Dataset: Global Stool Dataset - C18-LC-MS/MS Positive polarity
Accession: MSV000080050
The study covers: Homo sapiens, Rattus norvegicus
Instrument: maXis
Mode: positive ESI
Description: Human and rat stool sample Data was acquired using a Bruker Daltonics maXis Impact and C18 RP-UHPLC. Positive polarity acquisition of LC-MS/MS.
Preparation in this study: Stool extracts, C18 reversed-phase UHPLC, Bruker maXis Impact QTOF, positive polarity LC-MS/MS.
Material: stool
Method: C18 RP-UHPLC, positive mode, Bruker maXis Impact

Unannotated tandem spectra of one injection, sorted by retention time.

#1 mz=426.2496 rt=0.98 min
120.080=30
122.070=100
136.074=49
139.034=30
164.069=24
174.056=28
180.100=52
187.104=23
275.064=23
289.165=48

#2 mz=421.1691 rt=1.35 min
127.032=94
136.075=94
139.033=82
180.062=71
184.036=88
187.066=73
217.086=77
235.105=72
419.188=80
421.170=100

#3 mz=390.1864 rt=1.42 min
102.054=67
130.086=73
132.100=77
141.066=64
167.078=86
215.133=100
231.098=92
243.134=61
244.093=73
388.177=77

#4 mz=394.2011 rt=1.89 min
120.081=100
136.076=30
146.061=28
187.093=25
193.098=27
219.149=22
244.129=29
269.086=27
303.090=22
392.139=26

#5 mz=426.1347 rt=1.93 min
122.059=77
128.052=31
136.076=51
164.072=100
174.057=59
189.069=52
217.060=42
259.091=31
323.110=32
349.086=54

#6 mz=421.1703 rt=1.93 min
120.081=28
136.079=61
184.034=31
206.137=28
239.088=31
265.153=31
278.146=29
305.121=33
375.216=31
421.168=100

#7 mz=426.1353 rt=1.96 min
122.059=64
128.054=83
136.076=45
164.071=98
174.059=100
189.070=78
217.063=49
275.066=50
349.088=46
424.156=39

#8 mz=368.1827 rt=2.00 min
114.038=47
120.082=28
130.088=5
136.078=7
142.031=7
160.042=100
161.046=13
162.039=8
207.074=6
366.157=5

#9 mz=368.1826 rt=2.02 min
113.036=8
114.037=31
120.080=22
121.085=7
130.088=9
136.076=7
160.043=100
161.047=6
162.043=6
166.087=10

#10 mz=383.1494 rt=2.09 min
110.072=40
122.061=71
128.054=53
143.061=25
164.071=84
174.059=100
189.070=99
191.083=29
223.154=44
323.105=30

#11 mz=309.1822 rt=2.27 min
96.045=19
130.086=34
144.069=30
163.036=16
177.112=34
180.105=21
195.125=28
225.127=18
307.166=18
309.183=100

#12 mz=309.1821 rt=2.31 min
114.055=39
129.102=33
130.087=44
136.077=32
144.064=54
177.114=42
189.054=31
203.070=36
307.166=33
309.181=100

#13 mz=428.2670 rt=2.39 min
122.072=100
123.074=10
136.075=10
180.100=12
182.116=12
215.140=12
234.076=9
412.248=9
426.169=12
428.268=17

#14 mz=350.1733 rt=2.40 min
130.064=26
136.078=40
143.117=23
150.060=28
167.078=24
173.130=100
174.135=25
200.070=21
229.100=26
348.143=25

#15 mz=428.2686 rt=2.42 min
122.073=100
123.078=7
173.126=7
182.120=10
217.121=10
286.155=9
303.184=8
307.202=11
411.244=16
428.267=11

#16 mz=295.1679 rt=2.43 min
91.055=10
118.068=4
119.050=22
120.084=4
136.077=100
137.080=7
139.040=4
152.071=4
167.061=4
295.169=5

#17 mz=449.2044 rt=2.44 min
115.052=12
136.076=13
159.093=14
181.048=12
183.108=12
204.107=14
217.099=13
247.114=14
301.131=11
449.203=100

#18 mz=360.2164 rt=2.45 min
138.093=36
156.103=23
167.086=30
183.113=100
196.145=39
197.128=47
201.124=82
219.151=63
234.078=29
358.133=35

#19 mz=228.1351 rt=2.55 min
105.075=26
108.044=31
120.077=23
123.046=27
129.100=23
136.080=18
149.100=29
158.027=62
171.093=19
212.038=100

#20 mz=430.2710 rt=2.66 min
120.084=35
122.072=73
129.105=41
143.120=100
171.113=46
185.167=61
215.140=57
228.136=44
229.120=37
234.079=51

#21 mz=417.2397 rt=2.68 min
129.104=38
130.090=31
136.077=49
143.120=100
171.115=29
187.073=36
197.133=31
201.125=70
209.132=35
415.163=30

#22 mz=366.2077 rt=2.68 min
114.039=47
120.083=31
157.135=34
160.045=100
189.075=12
217.123=12
230.086=13
364.205=14
364.232=15
366.203=14

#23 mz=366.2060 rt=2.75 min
113.036=17
114.037=47
116.073=18
119.052=19
120.082=21
136.077=36
139.041=23
160.045=100
221.132=19
364.177=20

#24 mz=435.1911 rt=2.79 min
110.074=22
120.081=29
136.078=37
195.076=22
223.074=32
270.090=24
279.174=29
361.150=45
433.222=23
435.190=100

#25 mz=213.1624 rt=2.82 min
125.022=14
130.064=14
137.071=14
152.098=14
153.057=13
155.074=19
167.076=54
168.082=100
169.089=16
183.089=13

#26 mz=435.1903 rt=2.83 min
120.083=38
129.105=39
136.077=35
148.113=36
245.186=36
247.147=32
258.160=35
279.176=58
361.151=36
435.188=100

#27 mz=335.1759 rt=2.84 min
120.083=19
150.068=55
202.100=100
203.100=11
204.115=49
205.117=9
220.112=30
247.123=23
265.132=60
335.176=47

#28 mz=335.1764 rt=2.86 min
120.083=17
150.068=44
162.068=17
202.100=100
203.103=10
204.115=58
220.112=46
247.122=19
265.134=52
335.176=46

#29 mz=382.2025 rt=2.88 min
120.082=25
133.067=11
136.078=21
160.045=12
165.056=19
173.130=100
174.134=22
182.082=22
204.103=11
266.145=10

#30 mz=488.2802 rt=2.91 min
129.104=75
143.120=63
157.136=65
200.142=100
215.142=60
240.101=86
240.142=60
243.135=80
245.115=78
258.114=64
